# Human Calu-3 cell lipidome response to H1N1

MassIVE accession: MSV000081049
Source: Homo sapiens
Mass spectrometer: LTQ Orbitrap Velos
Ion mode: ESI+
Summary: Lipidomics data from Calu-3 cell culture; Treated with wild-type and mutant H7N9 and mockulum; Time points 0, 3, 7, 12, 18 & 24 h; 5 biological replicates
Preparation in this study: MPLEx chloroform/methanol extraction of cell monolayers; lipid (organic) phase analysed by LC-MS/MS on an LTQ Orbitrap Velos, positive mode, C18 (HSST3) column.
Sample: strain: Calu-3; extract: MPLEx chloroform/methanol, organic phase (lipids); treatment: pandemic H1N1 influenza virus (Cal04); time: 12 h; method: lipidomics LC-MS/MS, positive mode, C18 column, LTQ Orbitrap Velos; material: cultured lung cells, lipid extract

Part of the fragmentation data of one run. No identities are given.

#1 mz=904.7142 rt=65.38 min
strong (>30%): 184.0038
medium (5-30%): 763.8083 845.6720 721.7102 592.5992 861.7368 886.7838
weak (<5%): 574.5445 185.0305 887.5817

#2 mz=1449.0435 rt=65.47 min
strong (>30%): 875.6779 848.6338 873.6412 850.5204 847.5800 877.0037 574.7737 874.6337 600.6495 849.5332
medium (5-30%): 538.6042 573.8131 900.0085 845.6322 599.4402 872.8234 846.5535 575.7593 1404.9447 900.7269 901.6844 1242.4172

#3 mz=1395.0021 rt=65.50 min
strong (>30%): 1376.4944 1377.7303 1134.1383 1335.0760 1339.9019 1064.1211
medium (5-30%): 1337.1062 534.1977 1220.2211 792.8740
weak (<5%): 698.7185

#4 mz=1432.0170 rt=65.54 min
strong (>30%): 1344.3831 1413.8895 1387.2767 947.9430 1415.0477 855.3741 857.6097 552.2640 885.3323 848.3710 1371.4390 931.7660 1373.1266 1023.7427 511.4924 803.5845 576.6418 487.6984 508.5461 833.8955
medium (5-30%): 611.3776 1038.8331

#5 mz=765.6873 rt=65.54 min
strong (>30%): 667.4703 146.9816 327.1745
medium (5-30%): 184.0730 345.1837 185.0770 619.6053 186.0770 501.2069 641.5826
weak (<5%): 97.1012 690.6326 610.6229 216.0267 186.1684 267.9781 508.2188 565.0574 406.7607 347.1975 469.1092 184.2298

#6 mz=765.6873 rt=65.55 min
strong (>30%): 667.5864 619.7324 641.6923 620.7135
medium (5-30%): 642.7704 481.2696 668.7047 643.4580 755.2498 629.8905 756.4968 479.5349 484.1272 707.6649 721.7225 709.9036 578.4374 551.4913 341.3586 645.7334
weak (<5%): 496.4539 415.3592

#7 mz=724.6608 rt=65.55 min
strong (>30%): 364.2492 706.6486 361.3549
medium (5-30%): 681.5288 707.4371 666.6182 627.5588 682.5803 705.9545 583.6569 626.6483 495.6791 716.8280 365.2101
weak (<5%): 678.7783 708.6746 549.3912 536.4562 514.6781 451.2698 453.4164 689.1805

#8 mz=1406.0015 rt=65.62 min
strong (>30%): 1406.0145 1387.2137
medium (5-30%): 1343.4343 881.7307 1388.4790 1231.1709 1370.4746 1316.7292 1389.4795 1373.5988 1123.5521 871.4114 957.8281 567.3593 820.1853 824.9917 775.5490
weak (<5%): 804.2301 1254.4910

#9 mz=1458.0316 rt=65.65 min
strong (>30%): 1406.4025 1440.4692 1441.1362 1202.1317 852.6957 1441.7762 1439.6677 1317.1556 1271.1404 1234.6389
medium (5-30%): 853.7683 795.6035 1397.3584 817.4701 883.5233 1398.4180 1413.4672 604.4092 857.6880 794.6976 927.3569 869.6748

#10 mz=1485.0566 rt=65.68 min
strong (>30%): 1466.3105 1431.3076 1144.9674 1017.0881 1350.1757 1409.0940 1367.8661
medium (5-30%): 1412.4286 1400.9803 862.3867 991.6840 1354.3207 1467.2007 1185.9934 791.0322 1298.7357 1247.2328 883.6636 602.6572 953.9922 1215.4170 1335.1501

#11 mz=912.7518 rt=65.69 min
strong (>30%): 894.8386 574.4321 488.3034 489.3278 575.3857
medium (5-30%): 573.3815 852.7019 649.5618 605.8577 896.0117 620.7644 487.3510 608.2910 672.7275 849.0745 868.7048 741.4481 788.6133 644.4592 815.3478 468.4656 777.7936

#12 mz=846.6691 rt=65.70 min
strong (>30%): 183.9649 594.4754 564.4713
medium (5-30%): 794.5557 589.5320 577.5988 786.7085 376.7761 309.1898 816.4766 590.8743 573.5001 607.5831 748.5303 635.2830 765.6997 745.8817 829.8860 810.0074 508.2196 634.2734 772.7990

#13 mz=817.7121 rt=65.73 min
strong (>30%): 184.1079
medium (5-30%): 671.8406 669.8976 185.0926 799.8661 719.6420 553.4630 693.7543 790.7303 753.9669 802.7168 676.8246 645.9869 743.8844 673.4998 513.2794 563.2885 508.6126 649.4119 762.6227 491.3018 487.4458

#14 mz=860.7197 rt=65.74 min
strong (>30%): 842.8693 801.5975 184.0339 676.3225 758.7892 814.8967
medium (5-30%): 577.8274 678.6976 575.6127 592.5142 723.7034 667.3741 804.3114 650.5907 785.7439 393.3327 518.6914 185.0707 512.3209 702.5963 677.6202 603.7137

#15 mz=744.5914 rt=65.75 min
strong (>30%): 183.9790
medium (5-30%): 725.9427 462.4623 461.4556 727.1863 547.0419 490.3822 577.3604 485.3955 501.6040 684.5836 572.5240 219.1257 570.8201 487.4010 473.4881 543.7086 515.4141 488.5002
weak (<5%): 486.3348 499.3763 389.1824

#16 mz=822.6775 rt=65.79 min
strong (>30%): 184.0595
medium (5-30%): 724.7106 763.6315 699.9115 804.7257 540.4099 357.9489 536.6630 795.0873 570.3290 559.6570
weak (<5%): 440.3501 790.4629 615.8270 582.8055 264.2637 528.9990 817.5026 363.2006 696.5715 776.6354 593.6615

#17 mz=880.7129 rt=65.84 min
strong (>30%): 183.9957 821.6873 739.7179
medium (5-30%): 185.0627 861.8400 768.7841 592.5916 862.7655 697.6497 598.6118 803.5116 464.5146 670.2490
weak (<5%): 262.1445 726.5554 594.4383 697.0394 652.8297 822.7145 508.3687 824.9076 810.9757

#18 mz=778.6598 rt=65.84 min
strong (>30%): 183.9998
medium (5-30%): 185.0180 654.7614 392.2858 185.9872
weak (<5%): 743.6078 760.6945 595.5795 593.5107

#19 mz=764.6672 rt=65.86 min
strong (>30%): 619.7905 184.0696 666.6865 641.5477 667.6191 757.1056 747.5962 497.2668 720.5359 709.3441 746.9185 468.4557 499.2466 738.3875
medium (5-30%): 383.1016 707.9301 640.6467 363.4475 361.7765 613.1709 729.1079 385.3164

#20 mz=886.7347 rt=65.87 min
strong (>30%): 868.9908 843.9382 857.3832 808.9554 703.5852 763.6370 827.6040 870.5648 604.5841 869.8342 184.0328 602.7675 801.5189 652.4900 688.8203 599.2878
medium (5-30%): 828.9913 605.3947 762.4764 645.4836 475.5201 440.0157

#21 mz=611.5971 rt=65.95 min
strong (>30%): 593.6834 558.5546 401.2881 497.3556 594.4543
medium (5-30%): 252.2925 469.9054 327.3561 538.1621

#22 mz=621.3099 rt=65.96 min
strong (>30%): 364.4265 363.3860
medium (5-30%): 379.3264 298.2903 282.2614 205.2240 380.4619 156.1421 164.0703 461.4574 308.2304 275.2903 169.2141 250.2922 528.1236 357.1642 219.1886 618.1283 253.2007 166.9890 165.0873 529.7325

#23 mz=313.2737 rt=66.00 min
strong (>30%): 313.2702 257.2186 239.1713
medium (5-30%): 109.0786 95.0924 123.0987 137.0457 83.0655 81.0955 221.2089 97.0854 151.1416
weak (<5%): 295.1375 139.0972 111.1176 99.1098 237.2814 103.0830 185.1551

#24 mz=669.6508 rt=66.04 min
strong (>30%): 651.7358
medium (5-30%): 652.6364 311.1968 609.2536 653.4340 284.2666 512.0928 610.0389 312.3218 661.2888
weak (<5%): 387.4737 400.1945 555.3030 605.7628 521.3665 191.0809 536.2849 533.3636 570.3141 627.6111 349.2340 443.8441

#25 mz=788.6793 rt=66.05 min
strong (>30%): 594.9104 626.4159 493.3199 545.5195 490.5109 447.4311 603.6331 522.7413 771.1272
medium (5-30%): 506.5443 744.9156 672.5186

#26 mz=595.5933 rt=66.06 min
strong (>30%): 282.2448 338.2891 577.4859 319.3383 281.3457
medium (5-30%): 381.2445 155.0751 211.2487 113.0362 142.1652 183.1841 339.3993 353.3717 283.3513 128.1593 362.3506 298.1140 336.9834 198.1548 254.2861 496.2784 367.3440

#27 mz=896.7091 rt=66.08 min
strong (>30%): 853.7814 877.9963 528.2782 615.7426 662.5271
medium (5-30%): 854.6709 773.5787 613.5989 564.5978 878.6501 879.8092 641.4955 599.8665 601.3860 452.5432 766.6876 184.0786 614.7257 871.4360 819.7300 639.6661 305.2991

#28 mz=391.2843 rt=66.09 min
strong (>30%): 279.2917 179.1891 349.2274 138.1054 135.1373 152.9542 348.1731 312.3628 131.0641 151.0639 149.0226
medium (5-30%): 333.3757 165.9837 374.3600

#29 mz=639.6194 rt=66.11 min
strong (>30%): 621.6240
medium (5-30%): 314.3190 313.2884
weak (<5%): 396.3813 315.2883 397.4397 312.3347 619.7198 311.2848 286.2304 283.3254 284.2361 369.3612 622.5966

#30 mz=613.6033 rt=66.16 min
strong (>30%): 595.5964 596.5212 357.0510 327.3463 557.4439
medium (5-30%): 553.8356 358.0828 287.3484 604.9183 539.7373 578.5883 315.3895 355.2526 592.3818 356.2200 493.4240 600.2559 551.6373 289.3283 556.5193 577.6746 574.5093
